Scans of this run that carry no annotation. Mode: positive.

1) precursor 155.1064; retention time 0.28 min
- Mid: 68.0161 82.0133 84.0109 86.9939 98.9864 102.0217 110.0082 110.0719 120.0322 125.0116 129.0388 132.9971 135.0038 148.0279
- High: 68.9820 70.9792 88.9900 105.0044 107.0006 112.0062 128.0193 130.0155

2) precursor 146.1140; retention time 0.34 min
- Low: 69.0316 72.0800 85.0115 88.0454 97.0106 103.0217 115.0220 119.0169 144.0436 144.0996
- Mid: 84.0427 84.0781 86.0932 113.0257 133.0317
- High: 87.0416 146.1139

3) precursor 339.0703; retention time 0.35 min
- Low: 115.0216 134.0317 135.0287 143.0170 157.0298 159.0459 161.0259 189.0215 191.0361 203.0353 208.0696 209.0642
- Mid: 127.0208 133.0314 145.0312 151.0422 176.0430 177.0394 207.0666
- High: 175.0414

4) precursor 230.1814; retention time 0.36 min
- Mid: 72.0435 85.0109 98.0204 114.0892 115.0211 116.0678 125.0317 133.0308 142.0838 143.0132 145.0314 151.0422 153.0276 165.9999 171.1459 175.0420 184.0079 187.0404 196.0564 213.1543 230.1811
- High: 100.0731

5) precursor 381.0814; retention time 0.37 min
- Low: 127.0211 145.0313 157.0328 190.0599 209.0502 217.0518
- Mid: 115.0214 133.0317 151.0414 159.0472 161.0258 173.0264 176.0432 177.0405 189.0571 191.0365 193.0516 201.0202 207.0673 219.0312 261.0397
- High: 175.0419

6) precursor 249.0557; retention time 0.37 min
- Mid: 84.0438 84.0812 87.0051 109.0635 114.9993 115.0196 123.0797 128.9996 130.9996 133.0322 138.0882 143.0187 168.0959 175.0226 175.0409 184.0921 187.0420 202.1054 204.0828 232.1133
- High: 68.9949 171.0256

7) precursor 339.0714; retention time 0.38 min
- Low: 101.0566 118.0849 130.9977 135.0283 145.0312 157.0320 159.0233 159.0426 161.0266 164.9810 171.0114 189.0570 209.0581 219.0303
- Mid: 115.0213 127.0237 133.0314 151.0431 176.0430 177.0404 207.0682
- High: 175.0419

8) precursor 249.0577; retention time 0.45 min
- Low: 69.9992 75.0437 84.0438 87.0051 136.0616 161.0016 184.1303
- Mid: 115.0004 172.0304
- High: 68.9958 171.0264

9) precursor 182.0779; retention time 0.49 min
- Mid: 71.9285 95.0585 106.0640 107.0479 109.0639 110.0323 112.0508 113.9612 119.0482 123.0442 126.0291 141.9564 149.0450 165.0370 166.0459 168.0449
- High: 91.0525 97.9672 123.0806 136.0750 148.0368 167.0411

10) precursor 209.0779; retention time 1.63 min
- Mid: 93.0689 115.0520 117.0523 121.0098 123.0779 134.0610 160.0335 163.0557 166.0301
- High: 116.0498 144.0438 162.0554

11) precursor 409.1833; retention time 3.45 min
- Low: 85.0276 221.0775 233.1188
- Mid: 350.1887 409.1884
- High: 349.1829 407.1886

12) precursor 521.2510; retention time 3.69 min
- Mid: 86.0975 123.0405 123.0808 228.0835 237.1084 247.1092 265.1027 267.1204 271.1134 277.1075 279.0800 279.1183 302.1216 305.1002 322.1621 329.0951 364.1676 365.1794 400.1992 425.1858 485.2105
- High: 521.2571

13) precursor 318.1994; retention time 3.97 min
- Low: 123.0813 136.0766 156.1745 180.1003 196.0970 205.0435 219.0889 240.0858 246.1119 270.2092
- Mid: 89.0596 133.0855 150.0917 174.1877 188.1649 195.0897 226.0761 241.0967 246.1381 256.1031 257.1650
- High: 316.2878

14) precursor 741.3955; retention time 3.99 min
- High: 741.3963

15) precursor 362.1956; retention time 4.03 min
- Mid: 89.0604 99.0424 146.0661 173.1006 177.1136 185.1339 189.0501 193.0667 196.0884 211.0592 234.0758 267.1765 277.0945 360.3129
- High: 97.0644 119.0869 123.0802 133.0868 207.0563 359.6903 360.1907 362.1931

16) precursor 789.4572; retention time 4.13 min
- Low: 177.1142 209.0812 415.1967 786.4296
- High: 789.4564

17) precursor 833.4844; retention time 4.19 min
- Low: 181.0848 195.0327 223.0934 229.1588 251.1266 285.1387 369.1925 385.1949 403.2008 411.1991 415.2038 450.1932 457.2559 471.2243 489.2483 504.3069 517.2178 534.1741 546.1248 611.8315 830.4521
- High: 833.4846

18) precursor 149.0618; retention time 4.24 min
- Low: 78.0436
- Mid: 95.0507 106.0384 149.0611
- High: 77.0395 105.0351

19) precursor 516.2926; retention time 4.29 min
- Low: 89.0608 144.0794 166.0933 177.1149 221.1429 513.7848 514.2863
- Mid: 133.0880 513.2831
- High: 516.2925

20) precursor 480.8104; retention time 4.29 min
- Mid: 102.0691 124.0814 134.0906 144.0781 158.0826 180.1047 209.1353 221.1391 223.1494 225.1672 227.1461 233.0802 317.2338 336.2458 353.2542 428.2862 479.2519
- High: 89.0611 133.0884 177.1149 335.2425 410.2748

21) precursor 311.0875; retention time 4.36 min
- Low: 109.0501 127.0526 141.0560 157.0174 230.0844
- Mid: 92.0511 154.0642 155.0717 157.0825 173.0617 218.0273 245.1087 311.0876
- High: 108.0463 156.0143 156.0798

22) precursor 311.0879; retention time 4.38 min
- Low: 109.0495 127.0526 141.0560 157.0173 230.0846
- Mid: 92.0510 154.0645 155.0719 157.0827 173.0620 218.0278 245.1087 311.0878
- High: 108.0464 156.0145 156.0799

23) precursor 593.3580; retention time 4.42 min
- Low: 265.1713 437.2447
- Mid: 87.0460 102.0690 124.0828 131.0734 134.0908 144.0795 166.0937 175.0999 188.1066 221.1424 393.2188 481.2740 525.2950 569.3286 590.3253 591.6625
- High: 89.0614 133.0887 177.1160 591.3304

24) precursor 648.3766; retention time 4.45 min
- Low: 80.0555 87.0458 90.0634 102.0689 124.0833 131.0734 134.0918 144.0801 155.1020 166.0942 175.0995 178.1188 188.1065 210.1221 221.1425 645.3660 645.8716 646.3688
- Mid: 89.0616 133.0887 177.1165
- High: 648.3762

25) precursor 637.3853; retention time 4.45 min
- Low: 343.1763 634.8478
- Mid: 87.0466 90.0642 102.0700 124.0830 131.0728 134.0920 144.0800 155.1024 166.0933 175.1008 178.1199 188.1072 221.1435 345.1525 634.3513 635.3586 635.6957
- High: 89.0612 133.0886 177.1162

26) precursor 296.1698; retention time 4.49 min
- Low: 239.1606
- Mid: 96.0827 106.0666 126.0904 136.0782 180.1066 212.1324 224.1356 225.1445 226.1505 269.1359 270.1424 271.1487 283.1513 284.1577 286.1698
- High: 110.0622 124.0781 125.0858 164.0738 211.1285 285.1666

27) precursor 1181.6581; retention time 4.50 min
- Low: 344.1788 467.2509
- Mid: 343.1740 593.3388
- High: 591.3327 592.3353

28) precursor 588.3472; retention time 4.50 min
- Mid: 344.1773 466.2453 467.2523
- High: 343.1741

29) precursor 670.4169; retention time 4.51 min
- Mid: 80.0569 102.0700 123.0451 124.0826 137.0605 144.0802 146.0966 221.1431 223.0992 338.1716 343.1735 353.1634 381.1986 481.2756 525.3035 655.3578 657.3907 667.3768 667.8852
- High: 89.0616 133.0887 177.1164

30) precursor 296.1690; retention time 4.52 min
- Mid: 96.0827 123.0835 126.0907 210.1195 212.1338 224.1363 226.1482 237.1140 239.1584 269.1352 270.1432 271.1508 283.1518 286.1695
- High: 110.0619 124.0782 125.0851 136.0779 164.0739 211.1273 225.1436 285.1655

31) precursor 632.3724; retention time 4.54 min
- Mid: 73.0313 87.0459 99.0465 102.0687 111.0752 113.0611 124.0823 146.0974 155.1008 169.0870 209.0850 221.1429 233.1059 255.1259 311.1604 323.1554 391.1695 525.3046
- High: 89.0618 133.0884 145.0531 177.1168

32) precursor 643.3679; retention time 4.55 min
- Mid: 99.0465 137.0601 144.0792 189.0795 209.0813 221.1456 233.1079 267.1302 271.1205 311.1551 325.1711 329.1642 337.1672 339.1518 341.1708 391.1718 639.8541 641.3535
- High: 89.0618 133.0882 145.0517 177.1143

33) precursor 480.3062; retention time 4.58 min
- Mid: 123.0440 139.0785 145.0521 159.1210 161.1362 169.1046 180.1042 211.1501 225.1666 253.1641 305.2340 315.2163 323.2442 333.2242 335.2422 353.2511 370.2554 410.2778 444.2821
- High: 351.2398 352.2446 369.2488

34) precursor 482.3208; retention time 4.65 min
- Mid: 123.0833 145.1035 158.0835 159.1203 199.1531 209.0820 209.1364 211.1521 225.1691 227.1481 235.1528 253.1624 253.2010 255.2154 293.2338 307.2477 317.2339 336.2465 353.2564 428.2867
- High: 335.2444 410.2744

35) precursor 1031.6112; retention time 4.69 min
- Low: 319.2487 338.2635 482.2889 500.2998 517.3085
- Mid: 337.2593 463.2790 464.2777 481.2900 499.3011 516.3086 1031.6144
- High: 462.2763 480.2874 498.2974

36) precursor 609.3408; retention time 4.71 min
- Low: 182.0848 287.1453 317.1559
- Mid: 124.0782 181.1086 304.1798 484.2554
- High: 180.1055 303.1763

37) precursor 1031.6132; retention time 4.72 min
- Low: 137.1008 465.2928 482.2954 525.2391 587.3183
- Mid: 180.1053 303.1772 337.2623 338.2614 464.2775 481.2944 484.2494 499.3108 516.3068 554.2556 555.2660 570.2301 609.3350
- High: 462.2777 463.2803 480.2864 498.2983

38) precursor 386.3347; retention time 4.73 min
- Low: 107.0873 135.1188 198.1895 214.1844 217.2035 297.1378 353.2552
- Mid: 216.2002
- High: 386.3347

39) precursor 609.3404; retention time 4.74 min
- Low: 164.0725 182.0871 287.1449 301.1581 347.1687 361.1835 607.3195 609.3438
- Mid: 124.0768 181.1082 304.1807 317.1551 484.2558
- High: 180.1056 303.1761

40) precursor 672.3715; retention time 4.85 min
- Low: 123.0428 177.1145 181.0856 199.1505 267.1251 283.1189 320.2529 414.3017 462.2757
- Mid: 133.0882 158.0849 197.0833 207.0551 209.0839 209.1362 227.1468 319.2484 338.2621 413.2958 430.3022
- High: 337.2601 412.2920

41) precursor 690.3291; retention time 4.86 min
- Low: 89.0611 159.1199 207.0521 209.0806 211.1551 228.1521 241.1987 309.2629 320.2537
- Mid: 126.0234 133.0872 199.1518 208.0671 209.1369 213.1664 227.1458 319.2472 338.2621 463.2787 464.2836
- High: 337.2596 462.2760

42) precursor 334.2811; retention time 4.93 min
- Low: 92.0595
- Mid: 243.2195
- High: 91.0557 242.2164 334.2808

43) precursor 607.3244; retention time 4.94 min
- Low: 133.0876 149.0827 274.1694 287.1471 299.1468 301.1621 305.1553 337.2569 357.1516 412.2922 483.2426 607.3221
- Mid: 167.0924 180.1049 273.1655 292.1790 303.1759 482.2378 504.2732
- High: 148.0784 166.0893 291.1764

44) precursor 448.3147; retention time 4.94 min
- Mid: 145.1032 157.1040 158.0844 159.1198 183.1197 185.1365 199.1518 211.1521 225.1678 227.1847 241.2003 293.2319 295.2473 320.2518 338.2630
- High: 209.1365 213.1678 227.1478 319.2490 337.2593 412.2931 413.2962

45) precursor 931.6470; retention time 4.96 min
- Low: 319.2495 414.3013 432.3114
- Mid: 337.2606 338.2643 413.2977 431.3088 448.3158 449.3199 466.3265 467.3302
- High: 412.2943 430.3051

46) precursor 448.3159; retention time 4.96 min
- Mid: 131.0875 145.1037 147.1200 157.1046 159.1200 183.1208 185.1357 211.1535 225.1684 227.1849 241.2010 320.2533 338.2630 413.2979
- High: 158.0845 199.1524 209.1369 213.1680 227.1477 319.2495 337.2603 412.2929

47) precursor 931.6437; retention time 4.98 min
- Low: 158.0841 319.2487 414.3000 432.3116
- Mid: 337.2595 338.2634 413.2963 431.3069 448.3154 449.3190 466.3256 467.3289
- High: 412.2932 430.3038

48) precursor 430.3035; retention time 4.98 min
- Mid: 145.1037 147.1193 158.0833 159.1198 171.1196 183.1205 185.1364 211.1519 225.1677 243.1780 338.2626 413.2977
- High: 157.1037 199.1513 209.1357 213.1671 227.1472 227.1834 319.2497 337.2582 412.2928 430.3041

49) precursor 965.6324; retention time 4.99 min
- Low: 319.2501 414.3003 432.3089 482.3021
- Mid: 337.2602 338.2628 413.2951 431.3067 448.3146 449.3192 464.2921 465.2952 466.3250 467.3287
- High: 412.2928 430.3041

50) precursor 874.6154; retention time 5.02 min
- Low: 209.0822 319.2469 353.2534 355.2677 371.2609 414.2954 432.3066 433.3346 468.3254
- Mid: 337.2575 338.2616 431.3034 448.3121 449.3132 466.3231 467.3261
- High: 412.2907 413.2950 430.3008

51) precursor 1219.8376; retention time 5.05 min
- Low: 245.1564 336.2444 355.2609 373.2723 391.2796 408.2874 796.5529 815.5670
- Mid: 271.1726 335.2412 354.2552 372.2661 390.2769 407.2839 795.5493 814.5637
- High: 353.2519 371.2628 389.2734 813.5600

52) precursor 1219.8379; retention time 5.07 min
- Low: 245.1565 336.2448 355.2607 373.2740 391.2800 409.2896 795.5506 796.5522 815.5669
- Mid: 271.1728 335.2411 354.2550 372.2660 390.2768 408.2876 813.5601 814.5636
- High: 353.2520 371.2625 389.2735 407.2840

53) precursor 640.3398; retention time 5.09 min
- Low: 159.1180 211.1496 222.1156 225.1649 227.1818 228.1473 229.1597 241.1988 301.1586 430.2994
- Mid: 158.0827 199.1499 209.1349 213.1655 227.1452 319.2450 320.2498 338.2594 414.2950
- High: 337.2562 412.2893 413.2921

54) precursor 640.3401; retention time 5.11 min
- Low: 159.1182 211.1514 222.1155 223.1502 225.1667 228.1496 241.1980 414.2955
- Mid: 158.0825 199.1503 209.1349 213.1661 227.1461 227.1818 247.0460 301.1588 320.2490 338.2602
- High: 319.2461 337.2572 412.2898 413.2928

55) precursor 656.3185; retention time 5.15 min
- Mid: 126.0231 147.1180 149.1350 158.0831 161.1346 175.0249 175.1504 189.1647 207.0520 208.0667 209.0808 215.1827 257.1958 301.1577 321.2621 340.2737 465.2946
- High: 201.1661 339.2713 414.3059 415.3074 464.2878

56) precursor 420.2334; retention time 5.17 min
- Low: 167.0908 235.1274 280.1250 297.1541
- Mid: 130.0666 180.1037 296.1510
- High: 166.0878 295.1478

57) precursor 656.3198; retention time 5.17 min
- Mid: 123.0830 126.0236 137.0571 161.1340 175.0251 177.1283 181.0850 189.1642 201.1667 209.0807 215.1815 255.1222 267.1224 301.1591 321.2647 340.2752 341.1615 415.3067 465.2906
- High: 339.2730 414.3049 464.2887

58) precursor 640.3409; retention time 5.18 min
- Mid: 109.0660 137.0602 158.0828 175.0253 181.0867 193.0861 195.1015 207.0506 209.1339 213.1687 222.1142 295.1555 302.1647 311.1535 323.1499
- High: 123.0423 209.0802 301.1578 319.2471 337.2567 412.2875 431.1846

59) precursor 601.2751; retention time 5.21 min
- Low: 123.0426 123.0810 181.0853 197.0815 209.0813 255.1152 271.1468
- Mid: 243.1177 285.1257 300.1460 301.1572 303.1389
- High: 299.1431

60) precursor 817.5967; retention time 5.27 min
- Low: 213.1671 245.1577 319.2477 338.2619 375.2864 391.2906
- Mid: 337.2583 357.2758 374.2835
- High: 355.2698 356.2727 373.2804

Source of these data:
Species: Homo sapiens
Mass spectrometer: maXis
Extract: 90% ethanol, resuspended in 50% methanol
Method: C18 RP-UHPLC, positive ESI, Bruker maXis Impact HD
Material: feces (swab extract)
Data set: feeding study
MassIVE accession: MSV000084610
